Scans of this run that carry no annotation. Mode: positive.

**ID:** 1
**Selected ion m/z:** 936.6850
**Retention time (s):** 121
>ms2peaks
92.8822,5; 99.9899,10; 153.1528,5; 184.0779,20; 231.2498,5; 282.7395,5
294.3120,5; 339.2967,5; 397.1102,5; 416.1043,5; 431.8778,5; 485.5312,5
504.9996,5; 526.3198,5; 568.4048,5; 592.4258,5; 878.6230,28; 936.6808,100
END

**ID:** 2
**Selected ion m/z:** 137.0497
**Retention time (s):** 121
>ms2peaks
40.0207,14; 51.0606,17; 56.0199,17; 59.0438,17; 65.0169,17; 66.0431,17
67.0255,17; 68.0349,33; 77.0424,17; 83.0375,17; 92.0268,33; 93.0366,33
94.0670,50; 95.0482,17; 110.0395,67; 119.0427,33; 120.0461,100; 122.0888,17
END

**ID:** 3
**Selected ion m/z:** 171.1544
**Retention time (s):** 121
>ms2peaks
42.0334,16; 46.0674,32; 55.0553,16; 58.0652,100; 72.0440,32; 74.0607,16
79.0537,16; 82.0683,24; 94.0697,16; 95.0866,24; 96.0813,24; 98.0613,16
116.0517,16; 122.0996,16; 125.1183,16; 135.0643,16; 143.0649,16; 154.0567,16
END

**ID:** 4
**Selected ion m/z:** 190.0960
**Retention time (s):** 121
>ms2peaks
41.0398,13; 44.0487,13; 46.9964,13; 58.9963,100; 67.0577,13; 69.0693,13
73.0122,13; 74.0087,13; 81.0542,13; 83.0234,13; 86.0991,13; 86.9920,27
88.0227,40; 93.0732,27; 101.0466,13; 102.0394,13; 105.0049,13; 145.0824,27
END

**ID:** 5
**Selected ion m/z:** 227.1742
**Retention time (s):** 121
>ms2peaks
41.0443,67; 43.0453,33; 55.0188,67; 58.0770,33; 61.9645,33; 68.0302,33
69.0716,67; 80.0540,67; 81.0770,67; 83.0849,100; 86.0612,67; 94.0724,67
95.0879,100; 96.0483,67; 108.0904,100; 122.1043,67; 181.1002,67; 209.0981,67
END

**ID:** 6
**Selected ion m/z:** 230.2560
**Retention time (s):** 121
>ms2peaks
41.0389,67; 43.0555,67; 44.0553,67; 57.0682,67; 58.0641,100; 59.0579,33
62.0608,67; 69.0716,33; 71.0928,67; 85.1031,33; 91.0519,33; 95.0893,67
107.0831,33; 112.9748,33; 124.0297,33; 140.0702,33; 148.1215,33; 170.0697,33
END

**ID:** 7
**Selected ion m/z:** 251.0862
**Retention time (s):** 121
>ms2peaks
59.0514,11; 67.0186,6; 85.0162,4; 93.0732,4; 110.0395,4; 137.0495,100
196.9702,6; 223.9817,28; 230.2592,4
END

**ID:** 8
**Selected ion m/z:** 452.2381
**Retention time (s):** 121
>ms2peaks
86.0991,11; 89.0608,5; 91.0560,5; 95.0866,5; 103.0555,11; 120.0815,100
124.0172,5; 136.0641,5; 137.0495,11; 146.0659,16; 149.0277,5; 174.0570,5
233.1322,5; 275.1395,5; 279.1777,21; 280.1060,5; 300.2363,5; 321.1432,5
END

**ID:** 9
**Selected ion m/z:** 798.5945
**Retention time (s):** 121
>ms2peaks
83.8952,3; 86.0991,3; 94.0002,3; 96.9968,3; 120.0799,6; 136.0674,6
162.9647,3; 175.9664,3; 184.0798,39; 185.0784,6; 233.9741,3; 361.2994,3
465.6931,6; 639.5187,6; 657.5600,6; 739.5199,11; 780.5778,22; 798.5851,100
END

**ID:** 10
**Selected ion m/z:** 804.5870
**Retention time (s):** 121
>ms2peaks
184.0779,70; 745.5016,3; 786.6403,3; 798.6089,8; 804.5974,100
END

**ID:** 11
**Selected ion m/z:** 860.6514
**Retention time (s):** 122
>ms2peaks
184.0760,47; 745.5054,3; 801.5188,3; 804.6133,23; 860.6531,100
END

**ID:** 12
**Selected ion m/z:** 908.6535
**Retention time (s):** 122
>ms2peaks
184.0798,33; 860.6655,17; 905.8456,2; 908.6606,100
END

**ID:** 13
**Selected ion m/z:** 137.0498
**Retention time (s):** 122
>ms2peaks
40.0172,16; 47.9443,14; 48.9390,14; 49.9241,14; 50.9311,14; 51.9653,14
59.8978,14; 63.9606,14; 68.0325,16; 78.0237,16; 85.9830,16; 92.0294,16
93.0610,16; 94.0424,49; 95.0454,33; 110.0424,33; 119.0380,16; 120.0399,100
END

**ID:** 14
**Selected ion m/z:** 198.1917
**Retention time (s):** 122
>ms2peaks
43.0564,33; 55.0553,67; 67.0566,33; 69.0740,33; 73.0362,33; 81.0681,33
83.0887,33; 84.0832,33; 87.0536,33; 93.0732,33; 97.9959,33; 98.9778,100
107.0802,33; 108.0436,33; 116.8783,33; 124.9926,33; 128.1054,33; 139.0922,33
END

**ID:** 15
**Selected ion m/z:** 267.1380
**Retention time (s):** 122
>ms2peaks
81.0453,80; 82.0556,32; 93.0488,16; 96.9996,16; 98.9876,32; 110.0601,16
114.0408,32; 117.0439,16; 118.0175,16; 122.0732,80; 123.0877,64; 124.0923,80
125.0727,16; 135.0921,16; 136.0624,80; 137.0708,100; 151.0970,32; 237.1447,32
END

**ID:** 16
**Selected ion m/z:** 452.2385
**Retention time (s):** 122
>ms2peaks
57.0703,5; 71.0833,5; 81.0491,5; 86.1029,14; 89.0621,10; 97.0951,5
98.0613,5; 120.0830,100; 132.1064,5; 136.0624,10; 146.0743,5; 169.0814,5
174.0644,10; 184.0606,5; 185.8304,5; 208.0791,5; 214.1703,5; 279.1847,24
END

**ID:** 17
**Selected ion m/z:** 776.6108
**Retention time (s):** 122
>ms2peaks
184.0778,63; 717.4780,3; 758.6050,9; 776.6169,100
END

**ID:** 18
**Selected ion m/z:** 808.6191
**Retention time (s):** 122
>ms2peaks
184.0797,40; 776.6169,3; 808.6164,100
END

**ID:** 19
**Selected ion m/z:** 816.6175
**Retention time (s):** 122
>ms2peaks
184.0778,20; 808.6124,100; 816.6288,11
END

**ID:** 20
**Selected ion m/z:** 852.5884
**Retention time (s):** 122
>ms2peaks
103.9648,3; 106.9857,3; 183.9520,3; 184.0797,71; 247.2311,3; 247.8502,3
307.9732,3; 334.8406,3; 338.1844,3; 353.2743,3; 422.0711,3; 440.8226,3
607.9116,6; 669.4770,6; 793.4897,12; 816.6208,15; 834.5861,6; 852.5786,100
END

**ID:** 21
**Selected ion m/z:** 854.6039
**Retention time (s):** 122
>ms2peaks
86.0977,1; 184.0797,22; 568.3712,1; 671.5258,2; 770.0122,1; 795.5298,6
822.5150,1; 836.6417,1; 852.5868,6; 854.6069,100
END

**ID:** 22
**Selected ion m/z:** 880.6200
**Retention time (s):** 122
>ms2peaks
184.0797,48; 671.5331,7; 782.5932,7; 795.5258,10; 854.6028,100; 880.6151,85
END

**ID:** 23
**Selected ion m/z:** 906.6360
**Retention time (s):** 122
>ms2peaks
47.9793,6; 111.8661,6; 135.0153,6; 166.1339,6; 184.0816,6; 192.0486,6
244.1844,6; 256.0861,6; 317.7195,6; 453.3296,6; 456.0416,6; 458.5149,6
476.3774,6; 492.7420,6; 847.5591,18; 880.6234,32; 888.6029,12; 906.6407,100
END

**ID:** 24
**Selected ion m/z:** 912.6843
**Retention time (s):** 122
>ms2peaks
125.0020,3; 136.9557,3; 184.0816,24; 185.0859,3; 262.0601,6; 282.0120,3
338.9317,3; 350.9457,3; 369.2901,3; 443.7013,3; 513.1486,3; 522.4481,3
540.7519,3; 555.3329,3; 558.1416,3; 566.1787,3; 906.6491,16; 912.6808,100
END

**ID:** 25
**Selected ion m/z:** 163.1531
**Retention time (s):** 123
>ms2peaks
45.0364,50; 53.0396,25; 54.0392,25; 57.0417,25; 62.9307,25; 68.0198,25
77.0411,75; 79.0574,25; 80.0514,50; 81.0264,25; 89.0396,25; 94.0329,25
106.0704,25; 117.0652,100; 120.0876,25; 130.0710,100; 132.0919,50; 135.0806,50
END

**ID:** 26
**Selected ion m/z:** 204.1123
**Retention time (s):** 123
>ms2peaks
44.0515,37; 55.0574,25; 58.9963,37; 61.0113,12; 77.0424,25; 78.0423,25
81.0719,37; 84.0471,25; 86.9959,25; 100.1150,37; 103.9591,25; 116.0517,25
130.0678,37; 131.0747,100; 132.0499,84; 133.0547,76; 158.0878,37; 159.0682,62
END

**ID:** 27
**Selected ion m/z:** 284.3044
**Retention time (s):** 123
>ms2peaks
44.0497,9; 45.0345,9; 55.0543,9; 57.0778,9; 58.9931,9; 67.0577,9
70.0609,9; 81.0719,9; 123.1049,9; 125.0554,9; 131.0747,9; 133.0531,28
136.0673,100; 152.0555,19; 160.9972,9; 168.0577,9; 181.0737,9; 266.2996,19
END

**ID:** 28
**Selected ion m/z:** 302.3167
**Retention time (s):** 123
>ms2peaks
55.0532,20; 59.0611,20; 60.0480,100; 67.0577,40; 69.0705,40; 70.0645,20
81.0719,60; 82.0505,20; 83.0849,20; 85.1043,20; 95.0879,40; 97.0799,20
102.0450,20; 109.1038,40; 254.2878,60; 266.2859,40; 284.3036,60; 302.3146,40
END

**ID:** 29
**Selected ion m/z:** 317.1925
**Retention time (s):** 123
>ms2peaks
44.0487,18; 60.0448,37; 74.0607,18; 79.0562,18; 86.0990,74; 95.0824,18
104.0781,37; 115.0938,37; 116.0502,18; 119.0764,18; 135.0496,18; 143.0884,74
147.0850,100; 163.1315,18; 170.1209,18; 180.1841,18; 226.1976,55; 292.9536,37
END

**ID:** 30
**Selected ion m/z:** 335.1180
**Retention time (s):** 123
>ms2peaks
69.0436,9; 82.0925,9; 91.0559,9; 98.0335,9; 114.0393,52; 142.0196,9
147.0748,9; 160.0463,100; 173.1182,9; 176.0689,58; 189.0745,9; 193.0236,9
198.1909,9; 217.0697,9; 218.8353,8; 218.9747,8; 251.9513,9; 301.1672,18
END

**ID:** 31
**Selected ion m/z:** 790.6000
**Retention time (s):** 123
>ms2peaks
114.0378,5; 184.0797,88; 185.0859,5; 339.2992,10; 452.3427,5; 480.3364,5
649.5443,100; 756.5896,5; 772.5687,7; 790.6103,83
END

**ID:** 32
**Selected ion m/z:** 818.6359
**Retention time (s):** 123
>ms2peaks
184.0778,70; 185.0898,5; 649.5371,20; 677.5666,9; 759.4606,5; 790.6024,24
800.6355,5; 818.6260,100
END

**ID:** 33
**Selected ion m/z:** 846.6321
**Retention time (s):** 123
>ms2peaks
54.0774,4; 59.9947,4; 136.0116,4; 162.9647,4; 184.0797,70; 203.2121,4
415.8033,4; 433.2134,4; 454.7939,4; 474.9154,4; 542.0141,4; 542.3250,4
550.0566,4; 701.5796,16; 705.6057,8; 787.5192,20; 842.5749,12; 846.6429,100
END

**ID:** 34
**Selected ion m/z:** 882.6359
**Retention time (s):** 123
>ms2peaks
76.9043,1; 86.0899,1; 104.1082,1; 163.0580,1; 184.0778,28; 209.2504,1
262.0464,1; 312.2820,1; 331.2807,1; 375.0405,1; 627.5060,1; 699.5598,3
781.5949,3; 787.4837,4; 823.5875,4; 828.6083,3; 846.6143,12; 882.6348,100
END

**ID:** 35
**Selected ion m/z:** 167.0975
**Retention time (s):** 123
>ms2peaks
67.0566,7; 81.0479,100; 94.0697,11; 122.0764,19; 139.1022,5; 150.0623,5
END

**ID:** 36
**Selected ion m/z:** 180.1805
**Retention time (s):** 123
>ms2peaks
41.0236,20; 43.0564,20; 45.0326,100; 53.0397,20; 57.0704,100; 67.0554,40
68.0279,40; 74.0269,40; 77.0387,40; 79.0574,40; 81.0479,100; 97.9932,80
104.0509,40; 107.0526,60; 112.0655,40; 122.0748,60; 137.0594,60; 150.0554,60
END

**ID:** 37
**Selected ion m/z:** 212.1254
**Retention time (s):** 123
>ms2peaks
45.0345,19; 70.0668,38; 77.0412,9; 80.9252,9; 89.0621,9; 92.0537,19
94.0684,28; 95.0496,9; 96.0827,9; 107.0584,9; 108.0144,9; 119.0611,59
125.0743,100; 131.9692,19; 134.0471,9; 144.0551,9; 195.0910,28; 196.0915,19
END

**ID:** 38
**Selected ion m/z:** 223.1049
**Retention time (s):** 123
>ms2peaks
45.0373,15; 73.9857,15; 98.9666,15; 107.0220,15; 112.0506,15; 117.0714,15
119.0657,15; 121.0320,15; 122.0670,15; 125.0743,15; 130.0726,15; 132.0419,15
138.0665,15; 141.8605,15; 147.0697,15; 149.0242,100; 150.0519,15; 160.0517,15
END

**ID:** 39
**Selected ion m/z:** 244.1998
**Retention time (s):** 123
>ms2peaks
43.0545,23; 55.0553,58; 57.0714,47; 67.0566,20; 69.0740,39; 71.0857,33
79.0562,22; 81.0720,86; 83.0862,100; 93.0692,28; 95.0866,62; 97.1048,50
107.0889,47; 111.0827,21; 121.1047,48; 124.1143,18; 163.1549,35; 180.1785,41
END

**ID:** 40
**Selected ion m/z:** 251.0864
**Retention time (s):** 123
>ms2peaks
55.0543,4; 57.0343,4; 59.0514,6; 67.0198,4; 81.0707,6; 83.0913,6
95.0852,4; 96.0882,4; 97.0342,4; 99.0841,4; 107.0860,8; 110.0940,4
119.0381,6; 137.0478,100; 163.1549,6; 180.1841,6; 196.9741,11; 223.9775,15
END

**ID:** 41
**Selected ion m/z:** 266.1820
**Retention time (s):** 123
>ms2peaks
136.0658,100; 137.0478,6
END

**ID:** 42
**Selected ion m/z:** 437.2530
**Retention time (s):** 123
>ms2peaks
41.0470,11; 72.0368,11; 136.0641,42; 147.0595,11; 155.0106,11; 169.1235,11
256.2549,11; 269.8825,9; 271.3390,9; 276.2409,9; 277.0169,9; 280.6920,9
359.9810,11; 393.2242,11; 415.2992,11; 419.1803,11; 420.3177,11; 437.2508,100
END

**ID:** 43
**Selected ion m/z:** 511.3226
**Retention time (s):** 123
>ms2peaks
81.0745,5; 155.0124,8; 247.0699,5; 265.2687,5; 339.3019,100; 437.2626,5
475.3046,11
END

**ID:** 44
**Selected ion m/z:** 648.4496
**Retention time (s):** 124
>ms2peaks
49.0256,5; 106.0067,5; 120.9779,5; 177.1148,5; 184.0741,100; 192.8480,5
244.8284,5; 257.2547,5; 264.2465,5; 299.1731,5; 339.3097,24; 367.2460,5
378.0404,5; 404.9340,5; 409.1019,5; 445.7761,5; 507.4470,10; 648.4454,52
END

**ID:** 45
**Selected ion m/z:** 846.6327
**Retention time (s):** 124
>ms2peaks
48.9735,7; 86.1017,7; 131.8659,7; 184.0779,100; 219.9137,7; 231.9171,7
399.0169,7; 621.6409,6; 622.1981,6; 648.4740,27; 663.4980,7; 705.5947,14
726.5374,7; 776.5741,7; 787.5156,67; 828.5803,14; 829.5919,7; 843.9750,7
END

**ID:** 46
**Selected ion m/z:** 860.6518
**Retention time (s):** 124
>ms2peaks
184.0779,40; 846.6187,4; 860.6449,100
END

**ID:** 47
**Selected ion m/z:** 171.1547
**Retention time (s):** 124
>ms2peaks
41.0416,6; 46.0646,6; 53.0407,6; 55.0574,18; 56.0504,6; 58.0663,100
67.0566,18; 69.0693,6; 70.0692,6; 72.0476,12; 78.9013,6; 80.0540,12
81.0593,12; 82.0709,6; 96.0827,12; 108.0553,12; 119.0918,12; 122.1090,12
END

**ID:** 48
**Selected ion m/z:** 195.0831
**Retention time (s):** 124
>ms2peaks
45.0345,100; 70.0657,50; 81.0340,50; 98.0739,50; 105.0755,50; 112.9972,50
115.0622,43; 116.0623,43; 116.9026,43; 121.0506,43; 122.0500,50; 123.0332,43
125.0696,100; 130.9750,50; 141.1283,50; 149.0551,50; 178.0643,50; 182.1457,50
END

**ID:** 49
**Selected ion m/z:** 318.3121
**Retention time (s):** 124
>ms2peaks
42.0379,26; 44.0506,13; 45.0477,13; 60.0448,100; 67.0589,13; 71.0798,13
72.0440,13; 74.0474,13; 81.0757,13; 85.0668,13; 86.0586,13; 87.0904,13
93.0705,26; 147.0885,26; 157.0470,26; 264.2762,26; 282.2765,39; 300.2972,26
END

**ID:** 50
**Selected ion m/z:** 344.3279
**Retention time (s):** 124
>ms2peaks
60.0469,50; 66.0602,25; 83.0900,25; 89.0621,50; 95.0866,50; 98.9862,75
101.0721,25; 109.1082,50; 121.0815,25; 133.0904,25; 136.0707,25; 144.0264,25
159.1729,25; 166.9029,25; 168.1452,25; 175.0002,25; 284.3108,100; 327.0889,50
END

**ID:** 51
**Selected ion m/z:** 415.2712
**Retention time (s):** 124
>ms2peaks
70.0657,45; 86.1004,18; 134.0829,22; 141.1066,31; 169.1033,100; 229.1623,15
247.1759,15; 282.1915,15; 300.1998,14
END

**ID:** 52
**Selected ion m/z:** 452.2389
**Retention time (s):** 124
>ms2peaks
86.1004,9; 104.0552,9; 120.0815,100; 134.0845,9; 141.1033,9; 144.0736,6
146.0693,9; 169.1033,22; 247.1715,9; 279.1895,26; 280.2684,6; 282.1939,9
END

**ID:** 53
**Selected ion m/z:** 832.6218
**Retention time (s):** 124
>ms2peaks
184.0798,29; 832.6225,100
END

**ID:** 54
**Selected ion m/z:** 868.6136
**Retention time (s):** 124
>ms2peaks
184.0798,18; 832.6225,100
END

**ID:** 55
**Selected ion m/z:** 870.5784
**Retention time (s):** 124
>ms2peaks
126.1296,5; 184.0874,10; 212.9258,10; 250.8862,5; 262.0488,5; 266.1827,5
336.0402,5; 421.9587,5; 425.2039,5; 440.8375,5; 460.7507,5; 727.6174,10
729.6014,19; 768.5273,10; 811.4846,19; 868.5543,14; 868.6827,10; 870.5725,100
END

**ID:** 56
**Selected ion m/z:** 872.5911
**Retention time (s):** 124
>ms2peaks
64.9841,20; 103.0384,20; 107.8553,20; 144.9386,20; 147.1328,20; 176.1958,20
184.0874,20; 226.7963,20; 232.1932,20; 263.1374,20; 265.9971,20; 272.1684,20
332.2997,20; 576.6367,40; 731.6299,40; 811.4926,80; 813.5156,60; 870.5642,100
END

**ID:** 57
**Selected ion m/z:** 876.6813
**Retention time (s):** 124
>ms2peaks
178.0250,11; 184.0798,53; 187.1971,11; 305.6692,11; 308.7210,11; 324.1244,11
347.8434,21; 418.4584,11; 454.8870,11; 542.4135,11; 549.9612,11; 577.5077,11
580.9340,11; 813.4955,21; 832.6144,21; 858.6382,21; 872.6180,42; 876.6870,100
END

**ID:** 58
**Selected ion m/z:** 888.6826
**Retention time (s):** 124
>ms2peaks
42.9439,3; 68.0233,3; 184.0817,42; 256.8266,3; 260.7083,3; 262.0556,3
263.7966,3; 264.0409,3; 312.7616,3; 313.2738,3; 328.9266,3; 334.3909,3
338.0036,3; 830.6285,8; 876.5830,5; 876.7120,5; 885.9199,5; 888.6870,100
END

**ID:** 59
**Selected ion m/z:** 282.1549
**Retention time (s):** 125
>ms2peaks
49.9957,20; 59.0546,20; 64.0764,20; 73.0315,20; 86.0143,20; 98.0627,20
136.0739,40; 150.0864,100; 155.0631,17; 163.0221,17; 163.9943,17; 165.8985,17
166.0706,20; 167.1154,20; 177.0849,20; 179.0879,20; 203.0659,20; 241.0258,20
END

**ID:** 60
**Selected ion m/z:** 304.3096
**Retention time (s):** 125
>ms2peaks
44.0497,10; 56.0483,10; 58.0716,31; 69.0763,10; 88.0768,10; 91.0573,71
111.1183,21; 113.0615,21; 122.0826,10; 140.9181,21; 161.9330,10; 170.1082,10
192.0292,10; 212.2414,100; 256.2707,41; 257.1173,10; 286.1146,21; 304.3119,58
END

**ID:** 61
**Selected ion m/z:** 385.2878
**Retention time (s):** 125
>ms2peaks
57.0290,25; 67.0543,25; 69.0728,50; 79.0562,50; 81.0732,50; 91.0560,100
93.0732,25; 95.0907,25; 105.0697,50; 119.0856,25; 129.0712,50; 130.0534,75
147.0868,50; 156.0394,50; 212.2455,50; 293.1919,75; 295.2119,50; 333.1559,50
END

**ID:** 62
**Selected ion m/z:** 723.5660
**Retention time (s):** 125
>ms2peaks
92.9431,6; 103.0598,6; 125.0036,6; 132.9283,6; 142.9591,6; 184.0817,100
185.0879,12; 186.0758,6; 284.2444,6; 293.1895,6; 345.3004,6; 385.2501,6
434.0974,6; 450.3006,6; 463.7693,6; 468.3354,6; 471.1285,6; 723.5630,72
END

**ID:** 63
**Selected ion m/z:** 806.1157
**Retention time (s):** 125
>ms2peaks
184.0798,100
END

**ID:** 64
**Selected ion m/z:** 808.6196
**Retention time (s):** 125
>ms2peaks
184.0798,47; 806.5998,3; 808.6207,100
END

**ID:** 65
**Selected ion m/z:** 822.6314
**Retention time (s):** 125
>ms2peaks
184.0798,85; 677.5778,6; 681.6078,4; 763.5020,4; 818.6103,23; 822.6321,100
END

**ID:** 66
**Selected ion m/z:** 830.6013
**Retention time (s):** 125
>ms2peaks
86.0965,1; 184.0817,15; 647.5295,2; 771.5341,7; 822.6160,4; 830.6042,100
END

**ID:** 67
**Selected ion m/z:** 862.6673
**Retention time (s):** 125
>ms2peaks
184.0817,26; 830.6002,7; 862.6705,100
END

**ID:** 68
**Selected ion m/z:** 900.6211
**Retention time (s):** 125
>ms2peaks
184.0779,23; 862.6746,100; 900.6251,10
END

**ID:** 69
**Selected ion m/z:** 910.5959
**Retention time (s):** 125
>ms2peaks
104.1068,33; 106.9523,33; 161.1845,33; 169.8846,33; 184.0912,33; 246.0988,33
282.7915,33; 289.2085,33; 333.0507,33; 342.3582,33; 432.4563,33; 437.8770,33
439.8201,33; 441.2684,33; 493.4850,33; 849.5040,67; 892.6212,67; 900.6209,100
END

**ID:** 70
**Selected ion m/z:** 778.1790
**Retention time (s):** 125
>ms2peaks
184.0817,100
END

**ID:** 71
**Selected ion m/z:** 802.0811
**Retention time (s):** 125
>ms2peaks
86.0965,4; 184.0779,32; 619.5052,6; 743.4961,18; 778.5767,100; 802.0839,4
END

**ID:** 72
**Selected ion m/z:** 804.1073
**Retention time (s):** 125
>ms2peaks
184.0798,100
END

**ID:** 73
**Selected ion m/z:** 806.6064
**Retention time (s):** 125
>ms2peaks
184.0817,46; 804.5974,2; 806.6078,100
END

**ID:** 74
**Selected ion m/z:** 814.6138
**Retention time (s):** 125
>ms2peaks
184.0817,20; 806.6038,100
END

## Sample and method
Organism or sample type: Homo sapiens
Mass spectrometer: ABI Sciex 6600 TripleTOF
Material: breast cancer cells
Genotype: YEATS7 knockdown
Strain: MCF-7
Sample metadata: sample source: MCF-7 cell; chromatography: Reversed phase; ACQUITY UPLC BEH Amide (100 x 2.1mm,1.7um)
Project: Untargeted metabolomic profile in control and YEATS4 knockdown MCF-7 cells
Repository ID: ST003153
